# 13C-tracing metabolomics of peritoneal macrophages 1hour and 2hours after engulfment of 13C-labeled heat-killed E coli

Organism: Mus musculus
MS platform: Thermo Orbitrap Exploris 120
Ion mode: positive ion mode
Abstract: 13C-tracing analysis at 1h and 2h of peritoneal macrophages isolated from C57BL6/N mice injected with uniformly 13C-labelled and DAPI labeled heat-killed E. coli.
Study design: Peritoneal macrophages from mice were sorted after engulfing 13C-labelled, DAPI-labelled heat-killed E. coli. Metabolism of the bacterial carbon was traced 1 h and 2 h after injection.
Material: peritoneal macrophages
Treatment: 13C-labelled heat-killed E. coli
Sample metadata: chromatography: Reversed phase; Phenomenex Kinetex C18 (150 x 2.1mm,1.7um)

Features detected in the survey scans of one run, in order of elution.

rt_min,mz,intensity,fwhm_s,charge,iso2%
0.57,136.146,9.5e4,3,-,-
0.57,276.155,8.1e4,1,-,-
0.57,115.087,7.7e4,1,-,-
0.57,262.151,6.1e4,1,-,-
0.57,246.156,6.1e4,1,-,-
0.57,151.950,4.8e4,1,-,-
0.57,131.129,4.8e4,2,-,-
0.57,214.012,4.8e4,1,-,-
0.57,156.077,4.0e5,2,-,-
0.57,134.069,2.2e5,2,-,-
0.57,241.129,8.7e4,2,-,-
0.57,245.186,8.2e4,2,-,-
0.57,170.958,6.3e4,2,-,-
0.57,193.974,5.4e4,1,-,-
0.57,170.092,5.0e4,4,-,-
0.58,288.922,7.4e5,2,-,-
0.58,220.935,6.1e5,2,-,-
0.58,272.944,4.3e5,2,-,-
0.58,304.895,3.7e5,2,-,-
0.58,356.910,3.2e5,2,-,-
0.58,424.897,3.0e5,2,-,-
0.58,340.932,2.4e5,1,-,-
0.58,191.077,2.3e5,1,-,-
0.58,152.947,2.2e5,2,-,-
0.58,560.872,2.1e5,2,-,-
0.58,408.919,2.1e5,2,-,-
0.58,204.957,2.1e5,2,-,-
0.58,253.910,1.7e5,2,-,-
0.58,476.907,1.5e5,1,-,-
0.58,177.061,1.5e5,1,-,-
0.58,169.095,1.4e5,2,-,-
0.58,612.882,1.0e5,1,-,-
0.58,178.059,8.4e4,2,-,-
0.58,748.857,7.9e4,1,-,-
0.58,349.892,7.4e4,2,-,-
0.58,281.905,7.3e4,2,-,-
0.58,442.869,6.7e4,1,-,-
0.58,274.942,6.6e4,2,-,-
0.58,162.907,4.7e4,2,-,-
0.58,189.160,3.6e5,2,-,-
0.58,219.083,3.4e5,2,-,-
0.58,197.101,2.9e5,2,-,-
0.58,492.884,2.6e5,2,-,-
0.58,872.832,2.4e5,1,-,-
0.58,372.882,2.1e5,2,-,-
0.58,628.859,1.8e5,1,-,-
0.58,508.857,1.5e5,1,-,-
0.58,576.845,1.5e5,1,-,-
0.58,544.894,1.4e5,2,-,-
0.58,696.847,1.4e5,1,-,-
0.58,644.833,1.3e5,1,-,-
0.58,236.907,1.3e5,2,-,-
0.58,712.820,1.1e5,1,-,-
0.58,327.052,1.1e5,1,-,-
0.58,764.834,1.1e5,1,-,-
0.58,889.308,1.1e5,1,-,-
0.58,275.891,1.0e5,2,-,-
0.58,707.842,1.0e5,1,-,-
0.58,832.822,9.3e4,1,-,-
0.58,783.816,9.3e4,1,-,-
0.58,218.186,9.2e4,2,-,-
0.58,680.869,9.1e4,1,-,-
0.58,780.807,8.2e4,1,-,-
0.58,200.041,7.7e4,1,-,-
0.58,313.036,7.6e4,1,-,-
0.58,185.115,7.3e4,2,-,-
0.58,699.855,7.2e4,1,-,-
0.58,801.835,6.7e4,1,-,-
0.58,900.809,5.9e4,1,-,-
0.58,767.842,5.8e4,1,-,-
0.58,245.048,5.1e4,1,-,-
0.58,389.885,4.3e4,1,-,-
0.58,631.868,4.2e4,1,-,-
0.59,744.845,1.0e6,1,1,-
0.59,106.951,1.0e6,1,-,-
0.59,710.851,9.7e5,1,-,-
0.59,462.862,8.5e5,1,-,-
0.59,676.857,8.1e5,1,-,-
0.59,394.874,8.1e5,1,-,-
0.59,922.800,8.0e5,1,1,-
0.59,778.838,7.8e5,1,-,-
0.59,122.925,7.7e5,1,-,-
0.59,752.831,7.6e5,1,-,-
0.59,734.812,7.1e5,1,-,-
0.59,642.863,6.9e5,1,-,-
0.59,812.832,6.8e5,1,-,-
0.59,684.844,6.8e5,1,1,-
0.59,668.870,6.4e5,1,-,-
0.59,530.849,5.9e5,1,-,-
0.59,666.824,5.9e5,1,-,-
0.59,736.858,5.8e5,1,-,-
0.59,846.826,5.7e5,1,-,-
0.59,598.837,5.7e5,1,-,-
0.59,820.819,5.5e5,1,-,-
0.59,802.799,4.8e5,1,-,-
0.59,760.819,4.5e5,1,-,-
0.59,880.819,4.5e5,1,-,-
0.59,326.887,4.4e5,1,-,-
0.59,914.813,4.4e5,1,-,-
0.59,870.787,4.3e5,1,-,-
